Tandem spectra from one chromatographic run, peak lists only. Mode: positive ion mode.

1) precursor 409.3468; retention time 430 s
strong (>30%): 189.1635 109.1012 203.1795 121.1014 177.1637 147.1169 161.1323 107.0858
medium (5-30%): 217.1943 391.3359 133.1011 135.1166 145.1005 201.1635 175.1483 173.1321 137.1322 111.0807 119.0856 257.0440 149.1324 187.1474

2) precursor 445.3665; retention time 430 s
strong (>30%): 409.3457 427.3560 109.1013 269.1895 107.0857 135.1167 121.1014 145.1012 287.2002 147.1166 123.1168 133.1011 191.1060 159.1164 149.1328 255.1740 173.0957 381.3535 119.0857 111.1172
medium (5-30%): 105.0700 227.1434

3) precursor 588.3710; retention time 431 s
strong (>30%): 237.0025 255.0130 209.0076
medium (5-30%): 165.0181 190.9973
weak (<5%): 311.0760 227.0182

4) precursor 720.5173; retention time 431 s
strong (>30%): 115.0867
medium (5-30%): 351.2996 333.2890 459.2881 223.0744 184.0728 477.2978 476.3129
weak (<5%): 458.3046 369.3093 141.0656 305.2950 240.1007 249.0538 254.2476 237.2219 126.0219

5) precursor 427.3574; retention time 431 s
strong (>30%): 427.3598 109.1013 121.1013 177.1635 409.3452 135.1167 149.1321 205.1948 189.1635 137.1322 123.1172 107.0857 133.1015
medium (5-30%): 147.1166 163.1476 203.1793 119.0858 191.1793 111.0806 201.1636 145.1007 391.3352

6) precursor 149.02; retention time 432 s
strong (>30%): 149.0232 105.0337
medium (5-30%): 121.0284
weak (<5%): 131.0493 121.1011 107.0859 111.0443

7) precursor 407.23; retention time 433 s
strong (>30%): 343.1924 361.2028
medium (5-30%): 323.1661 341.1769 325.1819 109.1015 321.1501
weak (<5%): 184.0729 135.1167 107.0859 161.1328 121.1019 105.0701 243.2103 149.1325 147.1164 119.0855 203.1790 133.1009 159.1169 123.1168

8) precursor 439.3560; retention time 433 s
strong (>30%): 421.3454 109.1015 133.1012 135.1170 121.1013 173.1321 123.1170 147.1168 269.2249
medium (5-30%): 107.0858 219.1735 149.1328 191.1793 205.1949 187.1479 203.1799 125.0963 403.3376 119.0854 189.1639 149.0956 165.1275

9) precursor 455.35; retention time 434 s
strong (>30%): 437.3404 455.3501 395.3297
medium (5-30%): 217.1583 109.1015 137.1326 121.1011 123.1168 419.3296 107.0857 409.3465 191.1790
weak (<5%): 203.1787 231.1378 205.1584 147.1163 135.1168 105.0701 159.1172 187.1486 299.2343 414.2704

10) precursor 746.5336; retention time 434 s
strong (>30%): 115.0868 184.0732
medium (5-30%): 351.3001 333.2893 459.2876 223.0746 377.3163
weak (<5%): 359.3059 240.1007 141.0658 305.2967 485.3033 477.2975 458.3024 476.3130 249.0539 503.3122

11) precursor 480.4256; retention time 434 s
strong (>30%): 133.0858
medium (5-30%): 177.1121 223.1300 239.1488 195.1226
weak (<5%): 224.1335 439.3151 151.0962 107.0703 111.1170 125.1326 141.9280

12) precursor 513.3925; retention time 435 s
strong (>30%): 203.1792 191.1791 189.1636
medium (5-30%): 393.3505 495.4231 138.0911 201.1636 163.1478 119.0855 109.1014 133.1011 217.1950 175.1478 156.1017 121.1014 231.2104 135.1169 263.1996
weak (<5%): 147.1169 107.0857 177.1632 149.1323

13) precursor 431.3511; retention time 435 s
strong (>30%): 275.2729 135.1167 163.1478
medium (5-30%): 177.1639 109.1013 413.3328 121.1012 149.1320 107.0860 395.3309 111.1170 191.1790 123.1162 367.3341 413.3861 147.1163 269.1898 105.0701 385.3459 119.0855 159.1160 213.1628

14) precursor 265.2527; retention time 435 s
strong (>30%): 265.2523 247.2417 121.1013 135.1166 109.1014 149.1323 111.1169 123.1169
medium (5-30%): 163.1482 107.0859 177.1645 137.1326 177.0912 149.0230 191.1793 165.1638 111.0808 139.1118
weak (<5%): 205.1953 195.1729 153.1274 133.9257

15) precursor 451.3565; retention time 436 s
strong (>30%): 201.1635 187.1479 391.3353 203.1792 109.1014 241.1947 215.1792
medium (5-30%): 189.1635 175.1479 121.1012 137.1323 107.0858 177.1636 213.1634 147.1166 135.1167 123.1169 133.1011 149.1323 239.1790 161.1323 119.0856

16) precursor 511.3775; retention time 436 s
strong (>30%): 203.1792 175.1479 201.1635 187.1479 189.1636 147.1166 133.1011 119.0856 109.1014 161.1322
medium (5-30%): 391.3351 215.1792 121.1012 173.1322 107.0858 135.1167 229.1945 105.0701 177.1635 451.3562 159.1167 281.2260

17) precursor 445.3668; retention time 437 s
strong (>30%): 409.3449 427.3548 381.3515 109.1014 269.1897 145.1011 391.3367 173.0957 255.1742 135.1162 199.1480 173.1316
medium (5-30%): 121.1010 241.1951 287.1987 147.1175 123.1169 133.1011 159.1167 353.3203 149.1323 107.0857

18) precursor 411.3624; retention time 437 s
strong (>30%): 411.3629 393.3518 159.1165 161.1322 109.1015 147.1165 173.1322 135.1169 107.0860 133.1010 123.1167 121.1013 157.1008 149.1323 213.1636 201.1637 145.1007 185.1317
medium (5-30%): 177.1633 137.1324 199.1481 253.1942

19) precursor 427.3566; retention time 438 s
strong (>30%): 427.3570 109.1014 205.1947 149.1323 121.1011 135.1168 409.3466 107.0859
medium (5-30%): 133.1014 147.1168 123.1170 137.1321 161.1319 391.3346 381.3512 153.0909 163.1476 231.2105 167.1062 187.1481 159.1171 175.1482

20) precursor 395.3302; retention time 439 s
strong (>30%): 159.1168 145.1010 147.1166 109.1014 133.1012 199.1474 173.1327 123.1169 105.0704 213.1632 107.0861 161.1326
medium (5-30%): 135.1168 157.1011 131.0855 171.1166 251.1792 111.1172 175.1475 149.1324 255.2099 121.1016

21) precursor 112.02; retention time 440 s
strong (>30%): 100.9572 104.9522 107.0127
medium (5-30%): 106.8604

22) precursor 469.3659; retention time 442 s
strong (>30%): 469.3694 137.1324 123.1167 109.1014 409.3450 201.1629
medium (5-30%): 173.1323 351.3044 135.1168 149.1325 175.1475 177.1637 187.1484 189.1634 203.1784 231.1371 133.1006 171.1171 159.1169 213.1636 121.1016 161.1327

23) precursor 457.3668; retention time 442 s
strong (>30%): 439.3565 411.3617 243.2103 137.1324
medium (5-30%): 301.2159 393.3514 421.3449 123.1167 175.1479 109.1015 221.1530 303.2307 245.2261 121.1012 135.1167 355.2617 151.1482 315.2307 457.3626 133.1009 149.1328 255.2099

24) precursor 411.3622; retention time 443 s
strong (>30%): 411.3643 393.3520 109.1014 109.0651 147.1166 161.1323
medium (5-30%): 159.1165 157.1011 123.1169 253.1938 127.0752 133.1011 121.1014 163.1480 173.1322 187.1471 107.0862 119.0854 135.1163 111.1171 149.1325 145.1008

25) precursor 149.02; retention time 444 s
strong (>30%): 149.0231
medium (5-30%): 105.0337 121.0284
weak (<5%): 131.0493 121.1011 107.0860 131.0851 103.0546

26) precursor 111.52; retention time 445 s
strong (>30%): 100.9570 102.9564 104.9523

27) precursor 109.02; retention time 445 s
strong (>30%): 109.0762 109.1013 109.0652
medium (5-30%): 109.0844

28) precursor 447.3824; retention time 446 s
strong (>30%): 411.3618 393.3506 157.1012 109.1015 429.3723 303.2674
medium (5-30%): 123.1169 107.0857 135.1167 149.1322 175.1114 159.1166 383.3660 147.1171 111.1176 161.1318 253.1950 187.1469 163.1111 121.1015 239.1788 271.2039

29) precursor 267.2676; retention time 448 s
strong (>30%): 109.1013
medium (5-30%): 123.1171 111.1170 262.1934 137.1326 220.9048 127.9599

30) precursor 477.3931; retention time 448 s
strong (>30%): 121.1012 109.1012 159.1166 145.1009 135.1167 189.1633 147.1167 143.0701 123.1168 427.3561 205.1221 149.1320 133.1012 119.0856 111.1168 199.1481 163.1476 137.1329 221.1150 343.3357
medium (5-30%): 161.1325 187.1474

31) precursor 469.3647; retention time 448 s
strong (>30%): 469.3655 137.1323
medium (5-30%): 123.1169 109.1014 409.3459 173.1323 201.1632 351.3043 171.1167 149.1326 135.1168
weak (<5%): 121.1011 189.1633 213.1640 179.1789 391.3358 151.1481 199.1478 175.1484 259.2058 227.1792 215.1792

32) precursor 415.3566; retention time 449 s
strong (>30%): 397.3459 415.3549 121.0649 379.3340 109.1011
medium (5-30%): 107.0858 123.1169 159.1165 121.1011 133.1010 135.1165 147.1167 173.1322 175.1481 187.1477 199.1479 111.1170 145.1010 157.1009 357.3144 149.1323 161.1325

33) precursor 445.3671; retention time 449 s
strong (>30%): 427.3557 287.2002 109.1014 409.3448 121.1013 269.1891 107.0856 135.1168 145.1012 159.1165 147.1166 251.1794 187.1477 273.1840 149.1324 123.1168 111.1172 133.1010 163.1479 255.1747 381.3504
medium (5-30%): 245.1521

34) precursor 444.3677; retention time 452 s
strong (>30%): 125.0597 143.0701
medium (5-30%): 109.1014 123.1169 267.2677 115.0755 111.1170
weak (<5%): 113.0598 137.1324 249.2567 151.1480

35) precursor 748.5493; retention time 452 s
strong (>30%): 115.0868
medium (5-30%): 351.3003 333.2899 459.2878 184.0732 477.2979 223.0746 476.3149 369.3121
weak (<5%): 240.1016 458.3043 237.2207 249.0529 305.2953 141.0656

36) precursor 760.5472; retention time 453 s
strong (>30%): 115.0867 184.0731
medium (5-30%): 351.3005 333.2894 459.2880 223.0745 323.2691
weak (<5%): 240.1007 305.2579 477.2966 249.0535 125.0000 141.0657 237.2209 476.3166 305.2950 458.3047 431.2579 369.3114

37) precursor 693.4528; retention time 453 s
strong (>30%): 693.4525 505.3492
medium (5-30%): 437.2139 211.0936 227.1276 189.1115
weak (<5%): 249.1087 125.0961 483.3668 171.1018 135.1177

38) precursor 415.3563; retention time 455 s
strong (>30%): 415.3562
medium (5-30%): 397.3457 379.3351 175.1115 159.1167
weak (<5%): 253.1945 109.1016 157.1009 147.1170 135.1166 123.1171 271.2061 163.1114 163.1479 145.1009 107.0858 215.1427 105.0701 121.1011 173.1319 137.1323 133.1008

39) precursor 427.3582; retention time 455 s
strong (>30%): 427.3566 381.3510 147.1167 409.3464 159.1166 109.1014 145.1011 123.1170
medium (5-30%): 125.0598 135.1167 133.1010 161.1324 241.1945 121.1014 149.1323 173.1326 245.1538 105.0701 107.0858 199.1482 119.0856 163.1483

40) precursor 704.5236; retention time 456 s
strong (>30%): 115.0867
medium (5-30%): 351.3000 333.2892 477.2986 369.3103 459.2877 223.0743 476.3144
weak (<5%): 240.1009 237.2210 305.2946 458.3041 494.3249 141.0656 249.0537 309.2894

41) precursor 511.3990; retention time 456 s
strong (>30%): 125.0961 189.1119
medium (5-30%): 511.3993 107.0857 109.1013 227.1280 171.1016 135.0804 123.1168 143.1065
weak (<5%): 111.0807 447.3447 111.1172 153.0906 117.0908 151.1484 306.7597

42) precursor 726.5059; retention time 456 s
strong (>30%): 601.4905 391.2925 373.2820
medium (5-30%): 148.0036
weak (<5%): 137.0683 516.3071 574.4794 708.4930 480.2846 115.0868 498.2958

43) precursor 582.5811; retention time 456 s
strong (>30%): 328.3205
medium (5-30%): 310.3099 284.2940 282.3153 280.3003
weak (<5%): 266.2837

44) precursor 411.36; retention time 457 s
strong (>30%): 411.3621
medium (5-30%): 275.2720 393.3527 109.1014 135.1168 149.1326 175.1119 163.1478 161.0962 147.1165 177.1638 121.1012 123.1168
weak (<5%): 107.0859 161.1322 211.1484 119.0855 157.1008 111.1171 137.1323 253.1949 145.1011

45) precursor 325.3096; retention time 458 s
strong (>30%): 149.1323 135.1168 163.1478 139.1116 125.0960 121.1013 107.0857 177.1638 153.1274 109.1013 111.0806 115.0755 167.1430 191.1792 111.1170 123.1168
medium (5-30%): 181.1583 129.0912 205.1941 233.2258 195.1741 219.2104

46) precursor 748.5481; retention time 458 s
strong (>30%): 115.0867
medium (5-30%): 351.2999 333.2892 459.2878 520.2782 223.0742 477.2984
weak (<5%): 476.3146 240.1008 305.2944 249.0533 458.3039 369.3103 141.0656 254.2476 237.2207

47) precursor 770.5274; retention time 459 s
strong (>30%): 645.5165 373.2819
medium (5-30%): 184.0730 148.0035 391.2919
weak (<5%): 480.2870 618.5060 137.0682 753.5021 752.5199 401.3142 481.2676

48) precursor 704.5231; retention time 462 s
strong (>30%): 115.0867 297.0234
medium (5-30%): 351.3000 315.0338 333.2894 225.0387 477.2990 369.3109 459.2880 223.0744 476.3140
weak (<5%): 494.3232 237.2216 458.3061 240.1003 269.0297 251.0185 305.2945 141.0656 179.0334 207.0282

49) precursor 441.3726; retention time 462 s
strong (>30%): 109.1015 121.1010 205.1947 231.2100 135.1167 441.3706 423.3623 123.1170 107.0857 161.1323 149.1319 147.1161 245.2246
medium (5-30%): 137.1323 203.1790 133.1009 175.1481 119.0856 167.1065 111.1169 317.2461 177.1632

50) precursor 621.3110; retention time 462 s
strong (>30%): 223.0515 453.1218 509.1844 279.1139
medium (5-30%): 271.2051 397.0593 215.1427 241.0620 621.3088 433.1531 297.1241 335.1771 159.0804 213.1629
weak (<5%): 175.0152 193.0412 243.1727 147.1164 205.0409 377.0911 321.0283 197.1323

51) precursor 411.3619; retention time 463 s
strong (>30%): 411.3634 393.3512 157.1011
medium (5-30%): 109.1015 211.1479 159.1168 147.1164 253.1932 175.1114 171.1164 199.1481 225.1629 197.1326 161.1324 123.1174 107.0857 229.1592 185.1322 173.1329 133.1014 149.1328 135.1169

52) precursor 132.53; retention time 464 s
strong (>30%): 117.9596
medium (5-30%): 118.9678 115.9644 100.0142 105.0703
weak (<5%): 101.0117

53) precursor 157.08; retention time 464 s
strong (>30%): 115.9642
medium (5-30%): 157.0836 133.9746

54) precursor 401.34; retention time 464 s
strong (>30%): 275.2728 135.1167 401.3404 273.2566 163.1480 121.1014 177.1635
medium (5-30%): 107.0856 149.1320 383.3293 243.1737 291.2676 109.1014 133.1010 189.1631 175.1477 161.1324 119.0856 111.1171 161.0958 105.0703 123.1170

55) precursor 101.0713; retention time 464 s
strong (>30%): 101.0713
medium (5-30%): 101.0793 101.0607
weak (<5%): 101.1082 101.1152

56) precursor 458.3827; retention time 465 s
strong (>30%): 125.0598 143.0701
medium (5-30%): 109.1012 123.1171 115.0755 111.1173 281.2824 137.1321
weak (<5%): 324.2878 412.3049 151.1479

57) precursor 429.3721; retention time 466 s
strong (>30%): 429.3720
medium (5-30%): 411.3614 393.3508 175.1115 159.1166 109.1013
weak (<5%): 157.1010 253.1945 135.1167 123.1168 147.1166 107.0858 145.1009 271.2050 173.1323 111.1169 229.1581 163.1116 121.1011 149.1323 133.1011 163.1479

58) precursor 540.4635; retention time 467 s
strong (>30%): 138.0912 156.1017 522.4505 540.4626
medium (5-30%): 174.1122 126.0913 139.0751 121.0652 120.0809 110.0965 504.4406 111.0810
weak (<5%): 109.0650 133.0856

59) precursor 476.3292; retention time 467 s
strong (>30%): 347.1764 291.1138
medium (5-30%): 403.2396
weak (<5%): 235.0513 197.1531

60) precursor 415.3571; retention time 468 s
strong (>30%): 397.3448 175.1111 379.3348 109.1013 107.0857 257.1899 415.3538 229.1579 159.1162 339.3029 145.1009
medium (5-30%): 149.1318 123.0800 133.1011 147.1164 135.1166 161.1321 157.1010 111.1171 163.1479 121.1013 343.2995

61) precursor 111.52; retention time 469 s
strong (>30%): 100.9572 102.9567
medium (5-30%): 104.9519 100.0138 106.0150

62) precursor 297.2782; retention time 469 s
strong (>30%): 135.1167 121.1012 247.2416 149.1323 107.0857 109.1014 111.1170 163.1478 265.2523
medium (5-30%): 111.0806 177.1635 123.1169 191.1789 139.1116 125.0961 153.1272 137.1322 151.1477 205.1951 167.1427 125.1324 165.1634

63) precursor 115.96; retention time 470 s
strong (>30%): 116.1434 116.1069
medium (5-30%): 115.9643 116.0706

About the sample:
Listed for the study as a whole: Homo sapiens, Felis catus
Instrument: qExactive
Run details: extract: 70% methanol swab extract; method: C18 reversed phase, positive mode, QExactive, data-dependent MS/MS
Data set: Fermentation Festival Samples GNPS
